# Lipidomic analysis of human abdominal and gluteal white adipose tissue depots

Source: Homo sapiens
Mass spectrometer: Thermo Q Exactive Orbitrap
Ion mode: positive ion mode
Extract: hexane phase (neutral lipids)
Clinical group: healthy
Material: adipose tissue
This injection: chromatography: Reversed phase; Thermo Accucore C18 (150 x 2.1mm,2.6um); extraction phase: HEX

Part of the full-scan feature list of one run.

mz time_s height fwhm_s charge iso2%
919.7162 1183 1.6e6 37 - -
768.7084 1185 1.3e8 13 1 15
948.8015 1185 4.4e7 16 1 -
523.4734 1185 4.3e6 16 1 -
495.4411 1185 2.3e6 26 1 -
884.7713 1188 9.3e6 26 1 -
855.7429 1188 2.8e6 26 1 -
773.6682 1188 2.6e6 16 1 -
873.8880 1188 2.5e6 39 - -
877.7256 1191 3.5e7 26 1 -
873.7031 1191 4.8e6 37 - -
873.6595 1191 2.0e6 21 - -
872.6318 1191 2.0e6 39 - -
874.8662 1191 1.9e6 21 - -
974.8207 1191 1.5e6 21 1 -
893.7011 1193 4.3e6 29 1 -
807.7297 1193 1.5e6 13 - -
922.7860 1196 2.1e8 16 1 -
927.7409 1196 5.5e6 13 1 -
945.7096 1196 1.7e6 21 - -
834.7559 1201 5.9e8 16 1 17
886.7860 1201 2.8e8 18 1 20
782.7243 1201 2.5e7 13 - -
839.7104 1201 1.7e7 18 1 18
891.7407 1201 7.6e6 18 1 19
784.7298 1201 3.9e6 16 - -
835.6766 1201 2.1e6 13 - -
535.4729 1201 1.9e6 21 1 -
855.6868 1201 1.8e6 21 - -
780.7064 1204 1.7e6 16 1 -
860.7710 1206 7.2e8 13 1 19
950.8167 1206 1.1e8 21 1 23
896.7702 1206 4.8e7 13 1 -
865.7256 1206 2.2e7 13 1 21
881.6985 1206 2.4e6 13 1 30
563.5042 1206 1.7e6 21 1 -
808.7399 1209 2.9e8 16 1 17
813.6948 1209 1.0e7 13 1 16
936.8015 1209 7.5e6 16 1 -
976.8314 1209 5.7e6 23 1 39
